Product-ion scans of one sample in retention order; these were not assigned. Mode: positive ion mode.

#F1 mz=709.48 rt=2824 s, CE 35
598.63(244)
597.59(999)
596.63(485)
595.55(464)
594.94(33)
579.56(35)

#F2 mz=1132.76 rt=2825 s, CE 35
1102.47(40)
1101.46(999)
1083.83(31)
1043.41(44)
665.42(35)

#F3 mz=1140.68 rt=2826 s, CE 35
1124.77(40)
1123.63(118)
1122.61(196)
1121.70(377)
1084.77(74)
1083.69(225)
1082.68(553)
1081.65(999)
1011.51(35)
1010.51(44)

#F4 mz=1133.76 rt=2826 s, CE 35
1102.48(536)
1101.51(999)
1043.44(31)

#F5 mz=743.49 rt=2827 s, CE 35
725.26(105)
724.37(127)
693.24(75)
655.63(31)
608.45(48)
601.61(129)
600.45(141)
599.50(161)
598.62(45)
597.95(40)
586.75(41)
572.41(66)
571.45(999)
373.59(38)
334.85(48)

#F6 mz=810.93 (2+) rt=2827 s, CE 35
1222.65(82)
1221.64(82)
1166.67(50)
1165.66(96)
1164.56(208)
1066.68(67)
1065.51(122)
994.50(46)
793.62(85)
789.00(55)
788.12(244)
737.60(260)
736.63(999)
722.72(185)
680.99(160)
680.05(618)
666.97(44)
666.04(205)

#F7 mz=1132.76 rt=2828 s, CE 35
1102.44(44)
1101.40(999)
1043.47(54)

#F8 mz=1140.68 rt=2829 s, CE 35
1123.71(114)
1122.67(212)
1121.64(391)
1111.63(44)
1084.63(47)
1083.61(205)
1082.65(533)
1081.62(999)
1053.76(52)
1011.57(31)
1010.58(70)

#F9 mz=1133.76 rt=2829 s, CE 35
1102.50(436)
1101.50(999)

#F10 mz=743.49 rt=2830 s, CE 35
728.25(124)
725.63(44)
724.88(213)
693.83(58)
692.66(40)
679.01(39)
629.49(109)
609.50(42)
607.30(63)
600.51(156)
599.47(269)
598.58(283)
571.58(999)
569.89(36)
546.51(45)
415.43(39)
317.13(46)
311.30(116)

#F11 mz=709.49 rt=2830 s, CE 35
691.19(80)
598.59(310)
597.55(999)
596.63(649)
595.52(585)
317.16(50)

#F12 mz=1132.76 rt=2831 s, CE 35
1102.59(30)
1101.41(999)

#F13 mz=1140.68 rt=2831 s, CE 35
1123.79(104)
1122.72(188)
1121.65(345)
1084.68(57)
1083.69(247)
1082.63(527)
1081.64(999)
1010.65(45)

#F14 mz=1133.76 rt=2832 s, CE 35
1102.54(378)
1101.49(999)

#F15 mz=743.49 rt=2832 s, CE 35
725.32(254)
724.34(106)
707.40(34)
694.10(183)
646.45(35)
630.68(34)
629.40(43)
601.39(115)
600.48(111)
599.53(130)
598.70(130)
572.66(89)
571.61(999)
415.22(52)
335.40(94)
317.49(33)

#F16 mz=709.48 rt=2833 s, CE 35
598.53(208)
597.51(999)
596.46(432)
595.52(536)
317.35(32)

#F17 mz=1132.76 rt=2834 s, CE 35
1102.51(30)
1101.45(999)
1043.48(35)
665.26(30)

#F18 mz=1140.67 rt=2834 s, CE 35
1123.67(96)
1122.69(229)
1121.70(322)
1084.68(58)
1083.67(180)
1082.66(544)
1081.57(999)
1053.62(37)
1010.63(48)

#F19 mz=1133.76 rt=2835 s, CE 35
1102.49(542)
1101.49(999)

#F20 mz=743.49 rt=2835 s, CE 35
729.52(62)
727.85(76)
725.41(87)
724.68(118)
693.60(85)
676.49(43)
650.80(45)
630.03(53)
601.43(119)
600.55(173)
599.57(361)
598.46(140)
572.60(65)
571.49(999)
548.14(52)
335.13(68)
317.24(42)
269.46(41)

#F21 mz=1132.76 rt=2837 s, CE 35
1102.38(33)
1101.44(999)
1043.53(39)

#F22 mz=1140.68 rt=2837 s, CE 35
1123.71(77)
1122.67(232)
1121.61(402)
1084.66(56)
1083.64(218)
1082.66(509)
1081.63(999)
1053.48(30)
1010.57(36)

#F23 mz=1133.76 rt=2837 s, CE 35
1102.49(415)
1101.47(999)
1044.36(31)

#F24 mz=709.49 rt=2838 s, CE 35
598.61(217)
597.57(999)
596.63(479)
595.60(415)

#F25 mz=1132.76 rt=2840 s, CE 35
1102.55(55)
1101.47(999)
1043.47(43)
665.40(35)

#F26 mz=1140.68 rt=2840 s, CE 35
1123.67(77)
1122.64(183)
1121.66(351)
1111.63(31)
1084.63(57)
1083.60(213)
1082.63(437)
1081.63(999)
1053.65(33)
1010.54(58)

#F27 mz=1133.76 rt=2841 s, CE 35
1102.49(482)
1101.50(999)

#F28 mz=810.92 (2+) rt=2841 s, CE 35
1222.70(79)
1221.55(117)
1165.57(173)
1164.61(341)
1066.62(90)
1065.49(149)
793.57(91)
792.82(81)
788.16(356)
738.02(83)
737.07(952)
736.41(961)
727.56(102)
722.65(347)
681.11(220)
680.15(999)
666.88(81)
666.01(254)

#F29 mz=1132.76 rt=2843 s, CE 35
1102.47(37)
1101.47(999)

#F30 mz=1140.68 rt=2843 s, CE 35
1123.65(106)
1122.66(220)
1121.70(452)
1083.64(250)
1082.67(609)
1081.67(999)
1053.44(40)
1010.47(58)

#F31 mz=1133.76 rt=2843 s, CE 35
1102.51(530)
1101.47(999)

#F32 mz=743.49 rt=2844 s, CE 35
725.40(164)
724.27(108)
707.33(174)
646.54(94)
629.30(145)
602.39(51)
601.72(111)
600.54(196)
599.52(385)
598.58(323)
572.72(52)
571.71(999)
571.11(142)
448.60(88)
391.34(86)
335.41(81)
311.52(64)
307.24(46)

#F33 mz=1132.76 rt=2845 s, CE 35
1102.59(53)
1101.45(999)
1043.42(43)
665.38(42)

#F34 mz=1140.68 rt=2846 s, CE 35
1123.69(79)
1122.73(220)
1121.66(370)
1084.74(53)
1083.63(232)
1082.67(539)
1081.67(999)
1053.72(44)
1010.54(39)

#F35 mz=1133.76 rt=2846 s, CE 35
1102.51(554)
1101.48(999)

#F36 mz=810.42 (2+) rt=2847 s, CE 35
1222.73(66)
1221.72(87)
1166.56(41)
1165.58(104)
1164.61(201)
1065.58(90)
793.35(135)
788.70(92)
787.94(118)
738.18(43)
737.54(216)
736.63(999)
727.67(53)
722.69(191)
681.63(51)
680.58(278)
679.94(433)
666.10(179)

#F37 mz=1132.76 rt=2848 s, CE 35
1102.62(32)
1101.45(999)
1043.41(49)
665.25(40)

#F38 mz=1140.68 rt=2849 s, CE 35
1124.72(34)
1123.62(114)
1122.66(275)
1121.66(369)
1084.70(45)
1083.68(201)
1082.67(578)
1081.63(999)
1010.61(60)

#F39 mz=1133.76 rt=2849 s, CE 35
1102.59(550)
1101.47(999)

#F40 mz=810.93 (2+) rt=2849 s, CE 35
1222.68(57)
1221.61(72)
1166.61(42)
1165.63(97)
1164.58(194)
1066.71(52)
1065.65(75)
793.23(56)
788.11(175)
737.59(147)
736.60(999)
727.65(68)
723.61(45)
722.78(111)
681.18(99)
680.46(301)
679.80(295)
666.22(135)

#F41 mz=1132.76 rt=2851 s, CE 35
1102.67(32)
1101.45(999)
1043.54(50)
665.41(42)

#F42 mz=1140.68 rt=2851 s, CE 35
1123.65(82)
1122.69(223)
1121.66(387)
1111.59(32)
1084.73(36)
1083.63(245)
1082.69(628)
1081.65(999)
1011.65(33)
1010.54(33)

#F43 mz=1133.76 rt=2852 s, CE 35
1102.53(450)
1101.51(999)
1043.47(33)

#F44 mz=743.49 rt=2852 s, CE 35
725.33(130)
724.58(65)
657.11(36)
629.42(56)
607.43(94)
601.69(77)
600.45(95)
599.52(331)
598.58(245)
589.74(50)
571.46(999)
563.49(53)
545.62(57)
374.33(38)
335.38(72)
315.63(33)
311.50(36)
261.59(36)

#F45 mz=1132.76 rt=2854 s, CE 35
1102.09(31)
1101.44(999)
1043.53(35)

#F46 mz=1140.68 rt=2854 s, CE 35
1123.70(101)
1122.70(231)
1121.66(377)
1084.56(88)
1083.59(231)
1082.64(547)
1081.64(999)
1053.63(41)
1011.66(34)
1010.51(40)

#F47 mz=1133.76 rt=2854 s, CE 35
1102.51(509)
1101.52(999)
1100.91(74)

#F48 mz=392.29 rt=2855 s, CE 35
279.00(300)
260.60(110)
167.06(230)
150.06(72)
149.06(999)

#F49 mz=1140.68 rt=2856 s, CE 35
1123.67(71)
1122.70(288)
1121.68(389)
1111.60(36)
1084.73(62)
1083.65(205)
1082.66(571)
1081.61(999)
1010.58(44)

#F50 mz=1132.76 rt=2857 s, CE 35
1102.46(37)
1101.45(999)
1043.50(31)

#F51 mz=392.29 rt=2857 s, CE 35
280.14(43)
279.00(280)
260.71(106)
259.98(34)
167.03(256)
150.10(85)
149.04(999)

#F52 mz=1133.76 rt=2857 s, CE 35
1102.49(513)
1101.47(999)

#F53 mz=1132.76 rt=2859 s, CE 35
1102.42(55)
1101.42(999)
1043.38(40)
665.37(32)

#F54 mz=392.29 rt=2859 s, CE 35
280.03(41)
278.97(314)
260.74(126)
259.96(34)
167.07(227)
150.08(77)
149.06(999)

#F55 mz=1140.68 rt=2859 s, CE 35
1123.76(80)
1122.66(204)
1121.67(341)
1084.67(54)
1083.63(179)
1082.67(625)
1081.64(999)
1011.72(34)
1010.60(44)

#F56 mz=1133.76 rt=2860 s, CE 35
1102.52(497)
1101.46(999)

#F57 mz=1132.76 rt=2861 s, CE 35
1102.63(46)
1101.49(999)
1043.29(35)
665.38(32)

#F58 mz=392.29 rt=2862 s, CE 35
280.11(38)
279.01(294)
260.77(95)
260.07(32)
167.07(216)
150.06(82)
149.03(999)

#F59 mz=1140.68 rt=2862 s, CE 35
1123.69(92)
1122.68(226)
1121.65(378)
1084.65(47)
1083.58(215)
1082.63(539)
1081.64(999)
1053.65(48)
1010.68(54)

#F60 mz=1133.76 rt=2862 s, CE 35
1102.51(515)
1101.45(999)
1043.55(36)

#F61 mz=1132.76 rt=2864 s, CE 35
1101.48(999)
1043.43(46)

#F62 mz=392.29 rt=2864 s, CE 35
280.11(39)
279.01(313)
260.67(123)
167.05(222)
150.06(86)
149.04(999)

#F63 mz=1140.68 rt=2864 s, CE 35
1123.75(101)
1122.69(216)
1121.62(426)
1111.70(36)
1084.75(55)
1083.69(238)
1082.64(597)
1081.66(999)
1011.54(34)
1010.66(51)

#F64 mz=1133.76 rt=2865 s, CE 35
1102.50(486)
1101.50(999)
1043.37(37)

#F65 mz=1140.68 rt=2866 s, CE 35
1124.69(33)
1123.67(102)
1122.62(217)
1121.67(425)
1084.63(52)
1083.61(232)
1082.64(654)
1081.70(999)
1081.05(73)
1053.58(32)
1010.59(41)

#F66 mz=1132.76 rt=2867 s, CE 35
1102.60(70)
1101.48(999)
665.52(35)

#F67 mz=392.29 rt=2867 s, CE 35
279.94(44)
278.97(264)
260.68(107)
167.03(212)
150.08(68)
149.03(999)

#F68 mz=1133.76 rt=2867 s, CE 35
1102.43(518)
1101.46(999)

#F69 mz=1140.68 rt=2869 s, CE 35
1123.58(83)
1122.63(214)
1121.69(361)
1111.72(37)
1084.65(49)
1083.62(275)
1082.67(578)
1081.66(999)
1054.72(32)
1053.61(44)
1010.59(57)

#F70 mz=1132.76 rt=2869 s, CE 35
1102.43(38)
1101.43(999)
1043.58(36)

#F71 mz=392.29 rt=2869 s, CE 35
280.00(41)
279.02(310)
260.72(100)
259.82(33)
166.95(228)
150.11(77)
149.02(999)

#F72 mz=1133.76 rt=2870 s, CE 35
1102.54(517)
1101.49(999)

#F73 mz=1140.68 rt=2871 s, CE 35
1124.76(36)
1123.76(86)
1122.66(240)
1121.64(409)
1111.72(32)
1084.67(75)
1083.63(200)
1082.66(602)
1081.62(999)
1053.77(46)
1010.63(63)

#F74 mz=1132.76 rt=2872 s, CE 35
1102.55(38)
1101.48(999)
1043.49(47)

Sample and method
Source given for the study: Solanum melongena
Instrument: LTQ-FT (Thermo Fisher Scientific)
Run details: organism: Solanum melongena; cultivar: Senryounigou; tissue: fruit
Title: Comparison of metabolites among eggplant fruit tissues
